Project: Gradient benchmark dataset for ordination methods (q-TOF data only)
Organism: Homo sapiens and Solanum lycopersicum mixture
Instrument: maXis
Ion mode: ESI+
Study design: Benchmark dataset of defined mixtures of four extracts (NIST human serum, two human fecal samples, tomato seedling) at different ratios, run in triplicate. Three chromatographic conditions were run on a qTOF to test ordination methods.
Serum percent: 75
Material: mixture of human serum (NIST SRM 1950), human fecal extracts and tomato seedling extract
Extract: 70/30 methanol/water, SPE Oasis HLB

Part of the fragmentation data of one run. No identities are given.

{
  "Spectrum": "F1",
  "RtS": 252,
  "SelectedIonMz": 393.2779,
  "mass": [107.0891, 126.0578, 136.9944, 195.1068, 209.1276, 218.1377, 219.1099, 229.9280, 292.2014, 293.1828, 302.1830, 303.1870, 337.1662, 337.2035, 355.9479, 376.1974, 376.2598, 377.2621, 378.2704],
  "ab": [37, 39, 46, 46, 40, 40, 46, 41, 231, 71, 161, 63, 38, 70, 45, 48, 999, 280, 43]
}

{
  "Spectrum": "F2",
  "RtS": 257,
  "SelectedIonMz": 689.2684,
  "mass": [149.0116, 181.0875, 367.1811, 497.1943, 498.1732, 509.2783, 540.0069, 556.2020, 557.2017, 558.2117, 575.2125, 579.1613, 602.0312, 622.0341, 629.2260, 630.2357, 631.2244, 632.2444, 643.2437, 649.9882, 657.2574, 658.1976, 658.2666, 659.2703, 660.2673, 661.2517, 671.2736, 672.2937],
  "ab": [55, 69, 46, 140, 80, 45, 109, 146, 141, 69, 77, 57, 140, 91, 87, 97, 58, 48, 53, 48, 289, 46, 999, 577, 252, 47, 533, 185]
}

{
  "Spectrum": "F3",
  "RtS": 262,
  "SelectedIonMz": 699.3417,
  "mass": [156.0379, 203.0489, 277.1352, 293.0533, 321.0466, 358.1660, 358.6646, 359.1622, 365.1103, 366.1081, 421.1325, 537.2341, 537.3015, 538.3052, 539.3073, 696.3660],
  "ab": [51, 43, 170, 50, 59, 228, 97, 42, 97, 43, 85, 40, 999, 297, 75, 43]
}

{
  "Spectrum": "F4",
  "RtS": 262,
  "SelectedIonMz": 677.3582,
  "mass": [95.0843, 109.0992, 121.0997, 123.1150, 131.0825, 133.0979, 135.1152, 145.0499, 145.1000, 147.1158, 149.1308, 159.1149, 161.1321, 163.0589, 163.1463, 173.1320, 177.1641, 187.1465, 233.2281, 243.2099, 261.2213, 262.2245, 279.2320, 335.2571, 336.2594, 353.2679, 354.2720, 622.0300],
  "ab": [78, 74, 108, 45, 51, 47, 98, 43, 43, 57, 100, 64, 53, 48, 106, 126, 46, 85, 47, 252, 999, 222, 75, 258, 68, 212, 50, 69]
}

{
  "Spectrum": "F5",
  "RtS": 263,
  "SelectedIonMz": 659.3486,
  "mass": [85.0637, 91.0341, 93.0672, 95.0830, 97.0246, 109.1005, 115.0366, 127.0376, 131.0818, 135.1161, 145.0500, 145.0992, 147.1170, 149.1336, 159.1157, 173.1320, 175.1437, 183.0648, 187.1503, 201.0754, 259.2010, 261.2218, 262.2269, 335.2588, 336.2605, 337.2709, 377.2621, 413.1797],
  "ab": [46, 45, 54, 90, 151, 51, 88, 215, 48, 127, 70, 47, 92, 94, 45, 73, 51, 106, 54, 61, 56, 273, 46, 999, 292, 50, 45, 45]
}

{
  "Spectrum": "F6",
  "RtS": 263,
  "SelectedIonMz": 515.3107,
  "mass": [91.0515, 93.0503, 95.0805, 105.0692, 107.0848, 109.0991, 119.0836, 121.0996, 122.1057, 131.0832, 135.0783, 135.1161, 145.0988, 149.1335, 159.1163, 160.1223, 161.1343, 163.1493, 173.1324, 181.0811, 184.0684, 187.1479, 243.2079, 261.2215, 335.2587, 336.2602, 353.2701, 512.2738],
  "ab": [85, 77, 72, 119, 264, 239, 89, 322, 82, 290, 80, 260, 92, 289, 171, 123, 66, 104, 221, 72, 82, 140, 383, 999, 196, 67, 67, 66]
}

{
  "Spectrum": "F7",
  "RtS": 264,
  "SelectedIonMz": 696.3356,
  "mass": [99.0786, 123.1097, 159.1196, 163.1467, 177.0112, 187.1446, 243.2147, 244.2105, 245.1087, 261.2191, 262.2265, 277.1402, 293.0556, 305.1214, 307.1812, 335.2450, 345.1224, 347.0883, 353.2686, 358.1598, 365.1075, 377.1482, 437.1962, 525.2288, 526.2539, 537.3021, 538.2805, 538.3146],
  "ab": [63, 85, 79, 85, 87, 93, 125, 68, 66, 344, 104, 203, 183, 70, 79, 70, 64, 89, 134, 511, 148, 75, 68, 106, 75, 999, 75, 99]
}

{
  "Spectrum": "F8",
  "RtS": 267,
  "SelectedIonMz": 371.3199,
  "mass": [92.9762, 109.0643, 109.0937, 123.1158, 137.1294, 211.2046, 247.9296, 268.2629, 269.2650, 270.2672, 331.9531, 353.9562],
  "ab": [21, 20, 32, 30, 25, 34, 90, 999, 145, 21, 21, 24]
}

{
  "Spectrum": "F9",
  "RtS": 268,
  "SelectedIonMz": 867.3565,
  "mass": [119.0829, 132.1056, 159.0949, 170.0601, 197.0815, 229.1198, 335.1587, 437.1951, 438.1976, 439.2296, 453.1685, 453.2404, 454.1717, 455.1617, 455.1920, 456.1837, 617.2274],
  "ab": [85, 45, 50, 55, 60, 44, 49, 456, 63, 53, 999, 84, 296, 93, 61, 48, 125]
}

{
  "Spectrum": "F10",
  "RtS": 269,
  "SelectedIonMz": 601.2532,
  "mass": [115.0349, 149.0204, 230.9954, 249.0041, 301.2036, 323.0357, 341.0499, 375.2502, 376.2550, 377.2561, 417.2631, 583.2547],
  "ab": [32, 52, 62, 123, 42, 21, 124, 999, 178, 42, 51, 29]
}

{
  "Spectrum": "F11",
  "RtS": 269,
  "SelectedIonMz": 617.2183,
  "mass": [162.9884, 182.9948, 201.0055, 219.0163, 240.9688, 242.9811, 246.9552, 264.9688, 265.9773, 282.9808, 300.9916, 317.1770, 318.1821, 335.1863, 335.2574, 336.1981, 357.0198, 375.0249, 391.2127, 393.9724, 413.9821, 455.9899, 477.9843, 489.1873, 540.0052, 557.2100, 558.2185, 599.2200],
  "ab": [64, 142, 80, 115, 72, 67, 95, 459, 99, 999, 883, 590, 132, 251, 63, 62, 180, 284, 216, 74, 81, 112, 118, 88, 218, 94, 63, 112]
}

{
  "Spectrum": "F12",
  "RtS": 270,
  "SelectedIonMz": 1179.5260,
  "mass": [167.0325, 204.0899, 274.0980, 341.0573, 354.2667, 375.2503, 376.2570, 377.2486, 416.2181, 509.2744, 583.2642, 584.2560, 601.2637, 602.2227, 602.2736, 603.2643, 617.2443, 623.2456, 624.2476, 811.5064, 1035.3059],
  "ab": [29, 38, 28, 127, 32, 999, 212, 43, 42, 41, 108, 31, 687, 30, 200, 68, 43, 29, 36, 28, 29]
}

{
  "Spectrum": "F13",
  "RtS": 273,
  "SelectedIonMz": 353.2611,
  "mass": [81.0675, 91.0524, 93.0686, 94.0709, 95.0851, 105.0703, 107.0832, 109.0983, 117.0685, 119.0849, 121.0996, 123.1167, 124.1187, 131.0845, 133.0996, 135.1163, 145.1008, 147.1162, 149.1301, 159.1155, 161.1313, 163.1460, 173.1336, 187.1497, 219.1711, 243.2115, 261.2213, 262.2239],
  "ab": [151, 378, 448, 96, 445, 155, 753, 405, 113, 376, 524, 151, 107, 555, 296, 449, 446, 195, 366, 169, 240, 234, 264, 112, 90, 262, 999, 105]
}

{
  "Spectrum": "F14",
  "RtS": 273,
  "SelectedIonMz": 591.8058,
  "mass": [104.1041, 158.9959, 170.9958, 177.0069, 184.0728, 185.0788, 189.0023, 201.0006, 219.0165, 261.0292, 275.0406, 279.0387, 285.2419, 291.0444, 293.0520, 294.0501, 297.0492, 298.0563, 311.0640, 317.1770, 321.0486, 335.1884, 339.0613, 381.0693, 437.1003, 450.2862, 468.3078, 469.3040],
  "ab": [143, 125, 61, 109, 999, 114, 136, 84, 96, 211, 85, 155, 121, 60, 291, 67, 184, 70, 153, 115, 375, 182, 75, 80, 70, 62, 454, 80]
}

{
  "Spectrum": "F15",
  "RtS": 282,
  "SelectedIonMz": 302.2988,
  "mass": [88.0759, 95.0811, 133.0963, 284.2962, 285.2978, 302.3028],
  "ab": [65, 37, 43, 234, 89, 999]
}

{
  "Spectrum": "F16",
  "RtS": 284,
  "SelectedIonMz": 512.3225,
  "mass": [104.1046, 105.1100, 124.9974, 184.0724, 185.0759, 258.1123, 494.3265, 512.3295],
  "ab": [339, 32, 82, 999, 54, 31, 40, 123]
}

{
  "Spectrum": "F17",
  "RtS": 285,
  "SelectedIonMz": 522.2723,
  "mass": [94.0686, 95.0842, 109.0987, 133.0951, 135.1171, 149.1293, 173.0238, 184.0724, 185.0762, 194.1637, 260.0540, 261.1073, 337.2081, 337.2744, 338.2805, 350.2633],
  "ab": [42, 136, 83, 50, 61, 69, 86, 641, 114, 42, 43, 46, 73, 999, 164, 60]
}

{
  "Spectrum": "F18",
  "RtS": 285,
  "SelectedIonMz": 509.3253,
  "mass": [95.0495, 98.9827, 104.1044, 124.9977, 163.0138, 166.0605, 184.0730, 185.0743, 258.1093, 494.3268],
  "ab": [22, 21, 106, 109, 28, 21, 999, 39, 36, 28]
}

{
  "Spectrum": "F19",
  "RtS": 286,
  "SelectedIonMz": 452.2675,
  "mass": [98.9857, 115.9572, 121.0966, 135.1129, 184.0740, 219.2075, 280.2645, 311.2578, 312.2628],
  "ab": [57, 54, 51, 113, 58, 61, 153, 999, 302]
}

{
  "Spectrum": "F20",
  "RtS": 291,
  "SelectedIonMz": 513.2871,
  "mass": [86.0904, 104.1056, 105.1079, 124.9960, 135.1104, 146.9803, 163.0121, 176.9903, 181.0228, 184.0718, 198.9703, 210.9695, 216.9765, 240.1035, 296.9437, 311.1853, 311.2552, 322.9620, 334.9584, 429.1658, 447.1875, 448.1813, 457.2315, 458.2377, 476.2418, 476.3116, 477.3131, 494.3188],
  "ab": [34, 547, 29, 28, 28, 186, 41, 35, 28, 164, 51, 22, 68, 48, 24, 62, 300, 23, 72, 37, 77, 38, 999, 81, 46, 118, 48, 25]
}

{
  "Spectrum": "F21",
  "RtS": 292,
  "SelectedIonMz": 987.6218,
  "mass": [104.1053, 105.0628, 120.0788, 184.0723, 494.3233, 495.1985, 495.2937, 495.3318, 496.3341, 516.3100, 517.3122, 622.0356, 657.9968, 987.6248],
  "ab": [173, 44, 62, 461, 999, 44, 87, 239, 82, 82, 88, 46, 49, 75]
}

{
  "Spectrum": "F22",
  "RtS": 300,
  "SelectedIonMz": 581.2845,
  "mass": [95.0835, 97.0642, 109.1003, 119.0842, 121.0987, 123.1180, 125.0920, 135.1162, 137.1325, 147.1182, 149.1332, 151.1451, 155.1385, 161.1326, 162.1330, 163.1456, 165.1625, 167.1400, 175.1454, 177.1667, 181.1538, 189.1694, 245.2250, 246.2308, 263.2361, 264.2360, 337.2699, 338.2792],
  "ab": [62, 86, 145, 85, 82, 159, 56, 72, 105, 127, 132, 116, 72, 173, 67, 141, 102, 59, 60, 54, 58, 56, 712, 85, 999, 207, 392, 77]
}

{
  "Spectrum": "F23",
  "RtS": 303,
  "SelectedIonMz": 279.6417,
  "mass": [86.0942, 98.9831, 104.1048, 110.9767, 112.9889, 118.9180, 124.9972, 125.9986, 128.9858, 131.0029, 135.9219, 136.9286, 147.0001, 154.9397, 162.9456, 163.0138, 165.0065, 166.0600, 172.9529, 180.9561, 181.0255, 184.0715, 190.9626, 198.9693, 216.9792, 239.0953, 240.0979, 257.1065],
  "ab": [81, 95, 191, 53, 199, 118, 496, 54, 43, 43, 78, 141, 41, 134, 234, 70, 59, 102, 203, 181, 218, 999, 259, 237, 266, 64, 266, 81]
}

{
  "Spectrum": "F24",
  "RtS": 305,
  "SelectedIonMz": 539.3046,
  "mass": [95.0851, 104.1072, 105.0703, 107.0851, 109.0996, 111.0755, 119.0816, 121.1016, 123.1155, 146.9802, 147.1188, 149.1346, 161.1259, 164.9936, 181.0248, 184.0733, 216.9738, 240.0999, 263.2352, 337.2033, 337.2732, 338.2704, 359.2530, 364.0261, 473.1982, 483.2489, 484.2539, 502.3300],
  "ab": [90, 97, 29, 34, 45, 33, 43, 41, 60, 938, 70, 25, 25, 25, 50, 153, 34, 187, 49, 53, 999, 51, 105, 68, 73, 410, 25, 39]
}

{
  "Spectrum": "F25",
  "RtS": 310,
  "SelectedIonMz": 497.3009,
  "mass": [95.0815, 104.1052, 107.0841, 109.1005, 119.0839, 120.9633, 121.0966, 124.9991, 131.0808, 134.1020, 165.1372, 173.1269, 184.0724, 185.0766, 194.9998, 228.9726, 261.2243, 263.2338, 335.2617, 337.2018, 337.2740, 377.2620, 439.2228, 455.1917, 456.1896, 457.2316, 473.2009, 474.2046],
  "ab": [72, 122, 52, 59, 90, 64, 65, 80, 64, 54, 65, 52, 999, 277, 137, 63, 93, 74, 102, 89, 310, 85, 179, 102, 69, 806, 446, 110]
}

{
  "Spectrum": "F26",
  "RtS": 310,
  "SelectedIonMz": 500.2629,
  "mass": [95.0840, 97.0285, 120.9627, 121.0991, 127.0380, 145.0976, 145.9950, 161.1347, 162.1310, 175.1495, 195.0007, 228.9792, 246.9848, 261.2204, 335.2558, 336.2644, 337.2039, 337.2753, 338.2714, 361.2695, 377.2697, 378.2725, 439.2254, 455.1799, 457.2324, 458.2316, 473.2010, 474.2052],
  "ab": [73, 101, 66, 49, 60, 55, 49, 57, 46, 46, 272, 71, 49, 50, 86, 70, 69, 419, 103, 88, 110, 81, 161, 69, 999, 204, 346, 146]
}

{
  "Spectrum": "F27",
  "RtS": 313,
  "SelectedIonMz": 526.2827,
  "mass": [91.0537, 93.0667, 105.0673, 107.0857, 117.0678, 119.0836, 121.0978, 129.0685, 131.0846, 133.0990, 143.0816, 145.0972, 147.1157, 159.1151, 171.1169, 184.0748, 195.0031, 213.1623, 216.0620, 343.1945, 354.2747, 355.2810, 361.2740, 385.2741, 386.2711, 479.1830, 481.2331, 482.2372],
  "ab": [173, 142, 117, 97, 131, 242, 102, 99, 170, 106, 129, 174, 95, 157, 121, 109, 197, 107, 160, 114, 276, 130, 103, 999, 249, 105, 507, 162]
}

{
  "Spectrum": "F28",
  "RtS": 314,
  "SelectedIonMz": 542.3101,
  "mass": [86.0947, 104.1055, 105.1081, 146.9801, 184.0725, 337.2029, 337.2730, 338.2757, 439.2210, 473.1987, 483.2474, 484.2510, 485.2556, 502.3290],
  "ab": [24, 329, 26, 206, 196, 32, 151, 53, 29, 35, 999, 241, 36, 38]
}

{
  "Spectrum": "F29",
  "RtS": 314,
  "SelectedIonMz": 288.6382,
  "mass": [86.0965, 95.0816, 104.1043, 109.1023, 118.9803, 124.9978, 154.9922, 163.0181, 170.9080, 178.9177, 181.0233, 184.0732, 188.9212, 196.9284, 206.9240, 214.9400, 231.9263, 232.9490, 233.9231, 237.9930, 240.1000, 252.9556, 256.0032, 257.0066, 257.9998, 272.9936, 274.0161, 274.9848],
  "ab": [97, 79, 226, 78, 74, 267, 79, 94, 119, 99, 163, 999, 278, 184, 90, 699, 135, 137, 85, 310, 173, 157, 893, 128, 93, 223, 157, 119]
}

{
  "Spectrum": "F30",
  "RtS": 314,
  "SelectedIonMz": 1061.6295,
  "mass": [104.1056, 184.0720, 483.2479, 484.2520, 520.3385, 521.3455, 534.3535, 542.3215, 543.3256, 544.3334],
  "ab": [281, 44, 380, 82, 114, 31, 37, 999, 274, 90]
}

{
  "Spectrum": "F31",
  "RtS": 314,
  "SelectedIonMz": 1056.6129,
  "mass": [104.1056, 105.1087, 184.0743, 198.0859, 473.1898, 483.2486, 484.2512, 502.3274, 503.3246, 520.3386, 521.3400, 534.3542, 535.3561, 539.3170, 539.8208, 542.3228, 543.3210, 558.2841, 798.9792, 799.4949, 974.5174, 975.5261],
  "ab": [999, 71, 93, 58, 28, 288, 49, 62, 23, 282, 78, 173, 33, 85, 50, 613, 67, 22, 43, 40, 76, 37]
}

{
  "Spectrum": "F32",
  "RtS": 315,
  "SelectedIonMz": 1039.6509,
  "mass": [104.1054, 184.0725, 502.3284, 520.3391, 521.3424, 522.3453],
  "ab": [96, 219, 52, 999, 255, 42]
}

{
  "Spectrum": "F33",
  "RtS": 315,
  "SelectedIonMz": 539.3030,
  "mass": [86.0940, 104.1057, 146.9806, 184.0723, 216.9766, 240.0994, 319.1933, 337.2041, 337.2731, 338.2742, 439.2209, 455.1830, 473.1989, 474.2013, 483.2481, 484.2483, 502.2581, 502.3286, 503.3337],
  "ab": [36, 496, 206, 138, 33, 42, 34, 88, 180, 22, 34, 25, 94, 24, 999, 49, 21, 118, 35]
}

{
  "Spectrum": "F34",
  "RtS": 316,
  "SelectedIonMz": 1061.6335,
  "mass": [104.1054, 184.0724, 483.2484, 484.2505, 502.3286, 520.3395, 521.3417, 522.3433, 526.3281, 534.3555, 542.3208, 543.3249, 544.3392, 545.3425],
  "ab": [387, 473, 283, 66, 52, 999, 205, 20, 39, 38, 655, 173, 930, 196]
}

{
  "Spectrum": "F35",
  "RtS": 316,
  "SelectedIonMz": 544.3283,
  "mass": [86.0943, 104.1053, 124.9983, 184.0724, 185.0756, 258.1101, 483.2484, 526.3284],
  "ab": [21, 170, 51, 999, 54, 23, 53, 31]
}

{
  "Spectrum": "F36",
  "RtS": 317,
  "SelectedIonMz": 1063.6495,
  "mass": [104.1054, 184.0727, 185.0756, 483.2488, 484.2511, 502.3292, 520.3389, 521.3422, 522.3458, 526.3275, 542.3217, 543.3256, 544.3394, 545.3437, 546.3463],
  "ab": [276, 464, 31, 98, 29, 57, 999, 262, 49, 40, 205, 72, 920, 274, 44]
}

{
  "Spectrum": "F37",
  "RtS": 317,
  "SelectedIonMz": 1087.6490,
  "mass": [104.1054, 105.1087, 184.0726, 185.0751, 483.2468, 484.2480, 507.2478, 508.2506, 520.3391, 521.3414, 526.3292, 527.3373, 542.3224, 543.3244, 544.3385, 545.3426, 546.3439, 558.3535, 566.3205, 567.3259, 568.3376, 569.3455, 1085.6497],
  "ab": [296, 27, 369, 21, 127, 37, 130, 34, 133, 35, 66, 20, 246, 74, 999, 290, 45, 20, 235, 86, 73, 26, 33]
}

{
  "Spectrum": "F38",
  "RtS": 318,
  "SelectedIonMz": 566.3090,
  "mass": [86.0938, 104.1052, 105.1081, 124.9998, 146.9801, 184.0724, 185.0760, 258.1089, 343.1916, 361.2737, 383.2548, 507.2487, 508.2503, 509.2519, 550.3281],
  "ab": [39, 406, 22, 52, 189, 999, 48, 23, 32, 37, 21, 595, 177, 35, 22]
}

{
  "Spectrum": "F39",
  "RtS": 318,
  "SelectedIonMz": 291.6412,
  "mass": [86.0959, 91.0517, 104.1060, 105.0672, 112.9896, 118.9164, 121.0995, 124.9954, 136.9295, 149.0125, 150.0386, 154.9405, 162.9461, 163.0128, 172.9517, 180.9586, 184.0724, 185.0768, 190.9615, 192.9557, 198.9645, 210.9670, 216.9780, 228.9781, 239.9894, 240.0323, 240.0931, 249.1841],
  "ab": [161, 178, 707, 54, 211, 78, 80, 188, 184, 106, 55, 218, 245, 71, 343, 149, 999, 85, 262, 76, 265, 207, 428, 219, 75, 76, 65, 75]
}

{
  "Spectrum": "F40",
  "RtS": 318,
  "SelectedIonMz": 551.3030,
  "mass": [86.0937, 104.1060, 124.9983, 181.0222, 184.0725, 186.0793, 216.9818, 228.9770, 240.0962, 254.9915, 334.9608, 337.2023, 337.2730, 338.2838, 343.1894, 344.1965, 351.0436, 362.2140, 463.1795, 473.2014, 474.1924, 479.1925, 497.2008, 498.2029, 502.3260, 503.3277, 526.2773, 526.3219],
  "ab": [103, 999, 85, 103, 628, 54, 135, 79, 106, 63, 59, 160, 107, 65, 306, 101, 54, 121, 63, 209, 91, 220, 223, 66, 220, 96, 101, 189]
}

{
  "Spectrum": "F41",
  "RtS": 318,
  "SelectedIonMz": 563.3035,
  "mass": [86.0891, 87.0991, 91.0510, 104.1063, 109.1030, 119.0856, 146.9807, 161.1370, 176.9902, 184.0723, 185.0774, 198.9651, 227.2057, 240.0996, 254.9912, 258.1097, 337.1684, 343.1920, 344.1886, 362.2623, 383.2523, 400.2321, 463.2229, 479.1883, 497.1918, 507.2469, 508.2461, 526.3307],
  "ab": [47, 27, 39, 442, 38, 29, 165, 30, 31, 305, 27, 37, 24, 69, 31, 33, 27, 107, 28, 29, 29, 25, 55, 87, 61, 999, 42, 85]
}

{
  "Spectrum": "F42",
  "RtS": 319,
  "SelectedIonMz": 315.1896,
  "mass": [117.0607, 128.0572, 129.0705, 131.0833, 132.0840, 145.0606, 147.0799, 157.0605, 171.0811, 187.0647, 187.1124, 188.1165, 199.1129, 200.1128, 213.1220, 227.1441, 269.1870],
  "ab": [87, 73, 111, 79, 72, 57, 127, 95, 180, 55, 999, 206, 64, 107, 190, 140, 114]
}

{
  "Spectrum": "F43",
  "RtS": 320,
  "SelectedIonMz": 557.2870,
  "mass": [95.0841, 97.0995, 109.0996, 123.1149, 137.1315, 191.0008, 221.2261, 239.2360, 240.2395, 257.2471, 258.2519, 313.2732, 314.2772, 315.2807],
  "ab": [104, 24, 87, 70, 49, 45, 62, 530, 93, 157, 28, 999, 226, 25]
}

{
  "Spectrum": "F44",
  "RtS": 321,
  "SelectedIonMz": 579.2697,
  "mass": [149.0198, 212.9831, 230.9912, 249.0016, 341.0494, 353.2646, 354.2683, 355.2725, 395.2785, 445.2891, 481.3173],
  "ab": [36, 41, 144, 97, 64, 999, 311, 22, 47, 23, 30]
}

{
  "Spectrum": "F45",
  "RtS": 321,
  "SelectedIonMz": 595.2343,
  "mass": [124.9873, 144.9781, 182.9963, 201.0055, 224.9731, 228.9477, 240.9688, 242.9841, 246.9601, 258.9814, 264.9683, 282.9790, 284.9760, 300.9920, 301.9957, 313.1993, 314.2125, 331.2159, 339.2904, 357.0170, 369.2315, 370.2365, 375.0254, 376.0294, 387.2448, 388.2358, 535.2176, 577.2328],
  "ab": [90, 82, 233, 206, 66, 90, 127, 81, 94, 69, 553, 936, 94, 999, 100, 245, 66, 415, 66, 208, 264, 70, 170, 78, 178, 87, 145, 91]
}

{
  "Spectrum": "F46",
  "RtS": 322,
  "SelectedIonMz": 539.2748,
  "mass": [104.1059, 109.0268, 109.1006, 111.0436, 127.0348, 132.9917, 172.9910, 184.0724, 191.0008, 239.2335, 313.2726, 537.3035],
  "ab": [21, 33, 32, 40, 25, 41, 44, 27, 67, 56, 27, 999]
}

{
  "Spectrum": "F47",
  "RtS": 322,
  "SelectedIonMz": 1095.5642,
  "mass": [191.0009, 209.0116, 239.2353, 240.2400, 257.2471, 313.2735, 355.2805, 537.3040, 538.3071, 539.2884, 540.2914, 541.2858],
  "ab": [60, 26, 311, 48, 35, 79, 20, 599, 198, 999, 231, 77]
}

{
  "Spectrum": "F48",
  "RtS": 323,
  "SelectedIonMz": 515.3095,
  "mass": [93.0678, 95.0843, 105.0665, 107.0844, 109.0981, 117.0675, 119.0830, 121.0987, 123.1149, 131.0846, 133.1011, 135.1164, 145.1003, 147.1168, 149.1324, 159.1148, 161.1286, 163.1454, 173.1296, 177.1664, 187.1453, 215.1778, 233.2256, 243.2105, 261.2209, 262.2236, 335.2559, 353.2654],
  "ab": [152, 145, 85, 136, 93, 55, 77, 184, 57, 61, 133, 280, 94, 128, 240, 102, 73, 112, 229, 47, 110, 47, 58, 186, 999, 208, 71, 44]
}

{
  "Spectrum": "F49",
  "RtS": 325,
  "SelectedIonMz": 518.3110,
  "mass": [104.1056, 124.9978, 146.9804, 184.0722, 185.0762, 240.0985, 257.2440, 313.2729, 314.2768, 337.2736, 459.2487, 460.2524, 502.3296],
  "ab": [152, 56, 277, 999, 47, 23, 30, 363, 60, 21, 162, 46, 25]
}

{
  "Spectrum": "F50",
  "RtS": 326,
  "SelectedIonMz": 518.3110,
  "mass": [86.0951, 104.1054, 109.1007, 124.9971, 146.9808, 184.0723, 185.0751, 239.2375, 240.1000, 257.2473, 258.1096, 313.2732, 314.2744, 459.2478, 460.2518, 502.3298],
  "ab": [63, 182, 23, 54, 426, 999, 30, 26, 55, 41, 22, 495, 89, 215, 49, 21]
}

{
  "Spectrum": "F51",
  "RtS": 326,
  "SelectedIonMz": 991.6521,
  "mass": [184.0726, 185.0751, 496.3393, 497.3420],
  "ab": [999, 59, 406, 116]
}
